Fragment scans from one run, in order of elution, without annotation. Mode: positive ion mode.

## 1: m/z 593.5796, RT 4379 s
strong (>30%): 169.1755 291.3042 308.3555 309.3400 310.3811 324.4010
medium (5-30%): 127.0952 137.1367 141.0659 151.0222 155.1463 197.1719 254.3209 289.2853 292.3114 319.3814 337.4087 575.5770

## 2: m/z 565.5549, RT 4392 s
strong (>30%): 328.3780
medium (5-30%): 356.4088 412.4936
weak (<5%): 309.2269 370.4367 548.6274

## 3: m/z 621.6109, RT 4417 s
strong (>30%): 155.1423 211.1474 225.2182 281.3267 309.3428 338.4079 346.4067 347.4251 364.3935 365.3745 392.4146 603.5692
medium (5-30%): 141.0124 169.1777 197.0551 345.3936 363.4495 604.6652

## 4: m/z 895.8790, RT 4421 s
strong (>30%): 621.7588 622.6194 878.0328 878.9423
medium (5-30%): 565.8055 593.6464 594.7897 595.6471 596.7588 608.7003 613.6226 620.7223 623.5174 636.7823 639.6729 784.3439 835.7821 859.9441

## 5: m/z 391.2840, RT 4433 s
strong (>30%): 113.0321 148.9593 279.1344
medium (5-30%): 166.9513 260.9682 373.3485
weak (<5%): 278.3497

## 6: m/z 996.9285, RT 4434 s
strong (>30%): 649.8135 979.9346
medium (5-30%): 647.7037 650.7959 651.6788 675.7551 697.8349 723.8879 979.1530
weak (<5%): 611.6638 653.6865 667.7062 681.6868 695.7978 737.7514 745.6763 909.0060 978.4451

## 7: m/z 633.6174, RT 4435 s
strong (>30%): 321.3166 377.4377 615.6873
medium (5-30%): 155.0981 169.1472 225.2169 238.9942 265.2237 275.2749 297.1835 331.3378 349.3863 361.4431 559.6049 574.2574 597.7578 616.5317 627.9764

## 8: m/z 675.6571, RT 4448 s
strong (>30%): 307.3366 373.4020 374.3975 375.4304 391.4782 392.4733 393.3981 419.4653 657.7593 658.6932
medium (5-30%): 151.1622 205.2128 233.2438 247.2809 323.3750 325.3966 337.4112 401.4673

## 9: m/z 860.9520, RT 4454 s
strong (>30%): 184.0736 860.9550
medium (5-30%): 185.0768 548.6195 842.9501
weak (<5%): 106.9418 111.1170 119.0176 169.7976 222.0892 222.8403 224.8011 271.9229 454.9322 536.5529 560.6887 600.8585 722.8151

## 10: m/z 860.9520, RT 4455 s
strong (>30%): 843.3635 844.0475
medium (5-30%): 842.2030
weak (<5%): 183.1359 183.9891 197.0764 211.1152 225.2218 265.2970 267.2603 352.7736 370.3727 563.5590 575.4575 604.9528 800.9707 825.8613 844.8882

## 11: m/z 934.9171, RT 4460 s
strong (>30%): 184.0733 201.1274 577.5179 605.5526 633.5786 635.5940 661.6156
medium (5-30%): 95.0845 97.1010 157.0959 265.2529 300.0697 341.3367 462.0784 597.8123 607.5628 692.1657 820.4150

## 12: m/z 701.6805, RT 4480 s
strong (>30%): 373.4411 391.4069 401.4566 419.4754 683.7175
medium (5-30%): 179.1771 184.0351 191.2381 247.2559 275.3134 279.2545 303.2769 364.3458 377.3328 643.7836 665.5187 684.6679 685.5804

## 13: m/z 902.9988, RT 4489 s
strong (>30%): 603.6586 885.1541 886.0656
medium (5-30%): 590.8869 591.9532 646.8202 843.8502 884.2730
weak (<5%): 225.1078 370.4579 601.6699 605.6495 629.8029 647.8521 666.9545 840.7199 842.7255 844.7231

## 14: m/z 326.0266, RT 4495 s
strong (>30%): 265.9540 267.0543 308.2553
medium (5-30%): 181.2121 251.0709 264.0983 268.3386 280.2195 284.1920 298.3163 307.3198 309.1522
weak (<5%): 111.0235 114.0120 262.1372 263.2116 285.3092 290.3265

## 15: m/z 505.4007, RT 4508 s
strong (>30%): 487.5065 497.1970
medium (5-30%): 281.0974 282.2272 300.1722 411.3590 428.2271 443.5319 446.4095 447.3868 462.3058 469.6612 488.5342
weak (<5%): 209.1469 253.1780 463.4900 478.3064 489.4630

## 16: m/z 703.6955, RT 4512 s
strong (>30%): 183.9997 364.2799 365.3611 685.6898 686.7900
medium (5-30%): 289.3563 307.3039 339.3873 374.2985 391.4234 393.4243 420.4939 605.6045 615.6365 643.7385 647.5283 667.8101 687.6595

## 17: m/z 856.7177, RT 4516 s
strong (>30%): 184.1105
medium (5-30%): 827.0755 838.9255
weak (<5%): 184.8921 532.5308 795.0586 796.7281 797.7119 814.9496 820.9726 825.9636 837.9097 839.8518

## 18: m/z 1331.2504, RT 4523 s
strong (>30%): 1314.3512
medium (5-30%): 347.2613 421.4092 599.7159 611.6515 613.8304 653.4733 667.0284 694.8174 781.5081 857.8292 932.1725 933.6078 1232.4601 1270.4747 1271.4795 1296.4524 1313.5549

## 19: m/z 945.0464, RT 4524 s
strong (>30%): 927.9624
medium (5-30%): 926.9601
weak (<5%): 211.1529 239.2527 604.9367 634.6833 782.6849 791.9725 887.1028 925.5256

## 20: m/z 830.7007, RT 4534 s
strong (>30%): 184.0195
medium (5-30%): 689.7480 771.7314 812.9578
weak (<5%): 552.7103 690.7644 770.6757 794.7181 795.6242

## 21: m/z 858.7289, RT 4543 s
strong (>30%): 184.0090
medium (5-30%): 184.9813 600.8162 602.0927 691.2560 798.7031 840.9366 841.6760
weak (<5%): 594.5111 603.0798 631.7711 763.1865 771.4618 772.9327 773.8909 799.4564 800.8696 816.6950

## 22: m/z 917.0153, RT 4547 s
strong (>30%): 899.3229 900.0883
medium (5-30%): 371.2941 449.4107 611.6570 617.8851 686.7527 700.6412 762.9983 782.8904 792.5953 798.5974 832.8249 838.7608 857.1516 858.0027 858.7594 863.8318

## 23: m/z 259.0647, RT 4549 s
strong (>30%): 188.9145 199.0706 203.2006 217.1891 241.1785 242.1969
medium (5-30%): 121.1114 123.0216 134.1068 173.1060 175.1531 200.0575 205.1879 213.0968 216.1611 224.1906 227.2378 231.2603

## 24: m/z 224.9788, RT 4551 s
strong (>30%): 207.2104
medium (5-30%): 123.0855 124.1218 127.0053 137.0475 142.8234 149.1197 151.1720 153.1193 161.1607 164.1213 165.1178 167.1975 179.1480 182.0602 183.0440 189.1662 208.2090

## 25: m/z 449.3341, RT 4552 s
strong (>30%): 141.0595 291.2148 431.4407
medium (5-30%): 85.0381 99.0994 142.0966 143.1248 289.1378 290.1342 308.3037 309.2889 389.2879 390.2719 391.1710 393.3877 407.3779 432.2466 433.2253

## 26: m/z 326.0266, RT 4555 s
strong (>30%): 266.0897 266.9663 308.2588
medium (5-30%): 183.0039 213.0451 249.1965 265.1642 268.1494 284.1988 290.1785 307.2890 309.2580
weak (<5%): 180.1028 210.1935 233.2579 280.2966 285.0420 292.2173

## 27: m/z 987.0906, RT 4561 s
strong (>30%): 603.6180 968.9865 970.0592
medium (5-30%): 333.1601 508.2552 659.5551 662.8172 673.9556 687.7101 689.7160 702.6736 721.5334 814.1656 840.2467 892.8077 926.9343 932.9750 944.8123

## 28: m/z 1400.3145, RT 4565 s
strong (>30%): 1312.4792 1340.5052 1382.6853 1383.6901
medium (5-30%): 395.1711 503.7015 530.5216 681.6205 691.0171 756.7695 906.9025 973.2233 1017.6146 1180.3918 1193.1451 1233.3606 1246.4689 1337.0940

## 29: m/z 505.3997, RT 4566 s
strong (>30%): 487.4483
medium (5-30%): 347.4291 417.4930 433.3751 443.5213 445.3167 447.8133 460.7013 461.4446 463.5478 477.5455 488.3528 496.8316 497.6671
weak (<5%): 179.1287 411.4170 435.7234 447.1293

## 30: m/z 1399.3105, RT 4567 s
strong (>30%): 551.7605 597.5408 681.7223 892.2968 961.5549 1146.0959 1164.3706 1251.0767 1339.5204 1344.7977 1346.5392 1380.5248 1381.4070 1382.3330
medium (5-30%): 409.4493 795.9236 868.1123 1366.3611

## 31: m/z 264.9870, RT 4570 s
strong (>30%): 222.9771 223.9784 224.9791 264.9871
medium (5-30%): 221.9930 247.2422
weak (<5%): 95.0851 97.1010 109.1012 111.1169 121.1010 135.1169 149.1326 151.1490 163.1479 247.9718

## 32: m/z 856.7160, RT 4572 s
strong (>30%): 183.9696
medium (5-30%): 838.8734
weak (<5%): 537.7443 551.5470 592.6208 600.4410 673.8041 715.7265 729.5252 752.6456 796.9542 797.8079 811.6702 813.1461 825.9797 826.7968 838.0192 839.9126

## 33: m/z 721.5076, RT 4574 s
strong (>30%): 184.0736 356.3893
medium (5-30%): 185.0782 357.3919
weak (<5%): 101.0073 120.9720 274.7491 345.1909 371.0351 372.7540 514.9910 585.7445 604.0942 688.0766

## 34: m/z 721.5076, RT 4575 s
strong (>30%): 356.4126 357.3479
medium (5-30%): 184.0654 703.5947
weak (<5%): 597.6332 637.6196 658.2847 661.6044 704.6810

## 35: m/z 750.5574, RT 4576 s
strong (>30%): 364.2738 387.2610 390.3423 392.2823 732.8047
medium (5-30%): 338.3336 359.2496 361.2522 365.3268 512.2718 609.6160 661.7698 690.6133 692.0983 693.0450 707.6207
weak (<5%): 366.2320 665.4800

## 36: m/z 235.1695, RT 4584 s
strong (>30%): 193.0324 217.2130
medium (5-30%): 179.1130 189.2071 194.1932 218.1601
weak (<5%): 108.8660 123.1129 136.0131 137.1033 172.0660 175.1094 176.1403 177.2126 178.2130 180.1092 199.1547 203.1569

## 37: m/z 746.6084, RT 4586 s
strong (>30%): 183.9828 605.6735
medium (5-30%): 703.7094 704.6138 728.7762 729.6646
weak (<5%): 184.9676 508.4986 659.6534 660.8145 671.8349 686.5827 688.3629 702.8531

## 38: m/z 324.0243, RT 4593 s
strong (>30%): 264.0749 265.0797 306.2916 307.2450
medium (5-30%): 175.1422 179.9912 261.1080 266.0352 267.2512 279.3473 281.2261 282.1580 282.8694 287.2930
weak (<5%): 179.0702 211.9218 219.2532 227.2816

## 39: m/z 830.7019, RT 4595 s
strong (>30%): 183.9994
medium (5-30%): 689.8782 770.9568 812.9638
weak (<5%): 400.3593 668.9330 733.1239 771.8514 784.8900 810.5938 813.7905

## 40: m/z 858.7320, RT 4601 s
strong (>30%): 184.0001
medium (5-30%): 573.5694 840.9139
weak (<5%): 504.4999 602.3632 674.4902 675.7419 717.8626 756.9526 759.7122 771.1581 784.8920 798.9205 799.7006 841.8872

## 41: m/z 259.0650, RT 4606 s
strong (>30%): 217.2188 241.2794 242.1445
medium (5-30%): 109.0643 113.0484 123.0333 147.1138 157.0810 159.0087 165.0318 171.1187 196.1776 199.2467 203.2088 213.1848 215.2221 218.1132 231.0935

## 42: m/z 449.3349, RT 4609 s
strong (>30%): 85.0579 142.0760 290.1411 291.1767 389.3792 391.2606 431.4037
medium (5-30%): 99.1087 100.0891 141.0822 289.2510 309.2433 353.1248 387.4372 390.1060 406.3455 413.4198 432.4043

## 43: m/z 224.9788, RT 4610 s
strong (>30%): 207.0952
medium (5-30%): 111.0088 137.0749 141.0897 149.1690 151.1923 165.0923 167.1860 168.0425 179.1674 182.1469 183.0186 183.8693 193.2414 208.1329
weak (<5%): 164.1207 169.1112 189.1183

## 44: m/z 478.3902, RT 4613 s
strong (>30%): 460.4336 461.4096
medium (5-30%): 347.1721 394.2446 405.2799 417.3349 418.3593 419.4540 420.3693 421.3601 424.3264 432.2989 433.3168 443.4861 462.4588
weak (<5%): 391.3333 409.7617 442.4611

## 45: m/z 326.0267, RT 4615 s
strong (>30%): 224.9792 266.0058 266.9898
weak (<5%): 222.9943 223.9783

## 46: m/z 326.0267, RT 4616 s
strong (>30%): 265.9747 266.9291 308.2133
medium (5-30%): 238.0398 251.0914 265.0546 268.0132 290.2709 307.3004 309.2778
weak (<5%): 123.1171 139.0180 183.1646 189.1342 217.0991 234.2542 280.2027 298.2470

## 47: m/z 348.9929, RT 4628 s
strong (>30%): 331.3491
medium (5-30%): 191.1836 219.2616 247.0928 251.1729 265.1771 273.3084 275.2203 289.1979 291.1043 292.1168 303.3486 305.3299 306.1018 321.7823 333.1758 340.9022
weak (<5%): 307.2197

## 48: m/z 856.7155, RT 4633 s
strong (>30%): 184.0230
medium (5-30%): 771.7739 796.8079 797.8340 839.0035
weak (<5%): 184.8549 297.0927 450.3528 573.0847 574.5355 592.6917 599.6418 600.7419 616.8683 774.8212 808.9590 825.5271 839.7239

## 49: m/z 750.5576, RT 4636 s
strong (>30%): 361.3465 364.3363 390.2722 732.6332
medium (5-30%): 359.2711 365.2217 387.3862 392.2860 609.7357 691.6725 692.6993 707.6194 708.5746 733.4262
weak (<5%): 507.4801 690.4237 705.4484 715.7783

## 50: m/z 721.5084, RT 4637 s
strong (>30%): 183.9786 597.5457 661.7661 663.3805 703.9012
medium (5-30%): 532.2001 549.2476 550.7571 562.5847 591.3654 594.5286 633.7152 649.3460 659.7036 679.6453 689.4299 702.8398 704.8842

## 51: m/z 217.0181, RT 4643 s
strong (>30%): 155.0758 157.0815 173.0944 199.1051
medium (5-30%): 115.0026 123.0128 129.0625 158.0275 158.9471 175.2177 180.9559 183.0456 189.0907 200.0998
weak (<5%): 94.9648 161.1384

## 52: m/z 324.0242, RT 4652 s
strong (>30%): 264.0291 264.9589 266.0523 306.3062 307.1901
medium (5-30%): 178.0313 179.0564 180.0122 181.1213 210.1394 222.1884 243.0146 262.2015 282.0947 296.1826 305.3789
weak (<5%): 221.1012 277.1715

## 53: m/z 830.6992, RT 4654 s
strong (>30%): 184.0018
medium (5-30%): 689.7006 770.9620 771.6893 812.8013 813.6931
weak (<5%): 566.6516 574.1660 592.5655 668.5952 745.5286 787.9574

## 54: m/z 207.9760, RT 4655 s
strong (>30%): 207.9763
weak (<5%): 114.1401 125.0708 141.9996 142.0625 166.0862 190.1209

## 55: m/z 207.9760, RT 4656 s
strong (>30%): 180.1829 190.2288 191.1391
medium (5-30%): 100.0889 147.1251 147.9767 150.0953 162.1763 166.0856 173.1321 181.1861 189.1015 193.0432
weak (<5%): 115.9327 165.0557 166.9569 177.0825 191.9949

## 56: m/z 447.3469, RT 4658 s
strong (>30%): 141.0376 289.0680 307.1218
medium (5-30%): 85.0551 99.0023 148.9300
weak (<5%): 429.3199

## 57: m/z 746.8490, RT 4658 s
strong (>30%): 746.8477
medium (5-30%): 184.0737

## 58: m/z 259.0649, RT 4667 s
strong (>30%): 217.1700 241.2222 242.2434
medium (5-30%): 127.0098 157.0551 169.0299 179.1642 185.1320 198.1761 199.1119 203.2542 211.1893 213.2287 214.0828 215.2063 216.2629 218.2171 231.2513

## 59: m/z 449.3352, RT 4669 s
strong (>30%): 140.9802 142.1050 290.2714 291.1320 391.2117 431.3650
medium (5-30%): 84.9899 99.1328 100.0956 289.2575 307.0959 308.2159 309.1575 333.2796 388.4155 389.2955 432.3539 433.1965

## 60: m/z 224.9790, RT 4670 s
strong (>30%): 179.1189 207.1127
medium (5-30%): 124.1195 151.0892 164.0617 165.0630 168.1096 183.0666 184.0290 189.2451 197.1775 208.2321
weak (<5%): 109.1270 136.9790 143.0872 193.1837 195.1176 209.0261

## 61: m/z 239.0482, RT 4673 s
strong (>30%): 116.9681 138.0007 162.0008 179.0273 180.9956 196.0398 197.0410
medium (5-30%): 117.9716 156.0111 180.0109 182.1543 195.0370 196.1696 222.1855
weak (<5%): 118.9758 133.0859 138.9846 221.2012

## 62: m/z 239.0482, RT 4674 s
strong (>30%): 178.9906 196.9598 221.0662
medium (5-30%): 133.0784 178.0897 181.1151 182.1800 194.9613 195.9521 222.2141
weak (<5%): 89.0804 123.0604 137.1076 138.1307 177.1042 179.9416 193.2231 203.1396

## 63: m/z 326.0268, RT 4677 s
strong (>30%): 266.0657 267.0238 308.2395
medium (5-30%): 268.1746 280.2684 284.2422 290.2517 307.2995 309.2767
weak (<5%): 121.0535 181.1002 183.0914 241.1617 250.9700 265.2157 281.3130 289.3581 292.1991

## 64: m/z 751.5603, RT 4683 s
strong (>30%): 392.2914
medium (5-30%): 361.3301 364.3160 389.3165 611.6766 709.4940 734.5829 735.5459
weak (<5%): 266.2211 390.2930 481.3978 629.6844 693.1368 694.5333

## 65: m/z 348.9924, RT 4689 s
strong (>30%): 289.1123 331.2969
medium (5-30%): 123.1084 178.9474 233.1177 237.2350 247.2566 259.1479 261.1625 266.9008 290.2102 291.1936 303.3591 307.0637 307.8899 330.2428 332.0777 339.9143

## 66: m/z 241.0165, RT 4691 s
strong (>30%): 181.0374 182.0082 223.1255
medium (5-30%): 183.1461 199.1634 205.2121
weak (<5%): 123.1080 125.0680 139.0899 141.1417 169.1977 179.0401 180.1542 195.2243 197.1393 206.2540 213.1899

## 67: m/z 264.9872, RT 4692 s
strong (>30%): 222.9772 223.9784 264.9875
medium (5-30%): 221.9930 224.9793 247.2426
weak (<5%): 97.1010

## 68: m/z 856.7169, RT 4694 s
strong (>30%): 183.9948
medium (5-30%): 599.6879 771.5356 796.6649 797.7780 798.9598 813.6144 838.9745 839.8022 847.6616
weak (<5%): 498.4376 600.5557 601.9319 628.6362 673.7299 768.2061 822.0011 840.6976

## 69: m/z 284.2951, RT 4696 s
strong (>30%): 249.3061 266.1821 267.2479
medium (5-30%): 224.2170 225.1611 242.2476
weak (<5%): 165.0642 171.1404 201.2518 203.1279 210.1104 211.2242 226.1197 227.0912 228.1618 243.1542 247.2401 268.2481

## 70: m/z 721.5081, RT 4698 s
strong (>30%): 184.0202 595.5817 661.5476 702.9976 703.7333 704.7037
medium (5-30%): 534.5225 636.6385 650.9374 652.0700 660.6533 662.8344 663.7010 678.7845 679.7731 686.3478 705.5743 712.2178

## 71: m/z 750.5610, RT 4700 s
strong (>30%): 361.3504 364.2806 387.2751 390.3412 707.5847 732.6076
medium (5-30%): 184.0235 359.3085 392.3375 412.3593 580.7786 600.6433 609.7505 626.6964 690.8132 693.0415 706.7758 733.6093

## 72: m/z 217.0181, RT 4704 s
strong (>30%): 155.0504 156.9819 172.9673 199.0944
medium (5-30%): 59.0426 119.0234 129.1709 147.1561 157.9820 158.9757 161.1101 171.1304 175.0392 175.9342 189.1806
weak (<5%): 72.0710 137.1089 173.7951

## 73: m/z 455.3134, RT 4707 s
strong (>30%): 395.3116 437.3767 438.4894
medium (5-30%): 255.3089 273.1430 315.1789 325.3508 367.3103 370.3063 371.1707 373.1083 381.3440 393.4779 396.2031 397.2766 411.3452 419.4710 446.8033

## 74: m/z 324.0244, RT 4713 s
strong (>30%): 264.0213 265.0841 306.2818 307.2291
medium (5-30%): 164.1060 179.1324 180.0784 181.0980 236.2047 239.1830 240.1363 250.1190 266.0715 267.1277 278.3015 280.2292 282.2788 305.3654

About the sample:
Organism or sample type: Homo sapiens
Acquired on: LTQ Orbitrap Velos
Time: 7 hours
Material: Calu-3 2B4 cells
Treatment: mock infection
Method: lipidomics, positive mode
Dataset: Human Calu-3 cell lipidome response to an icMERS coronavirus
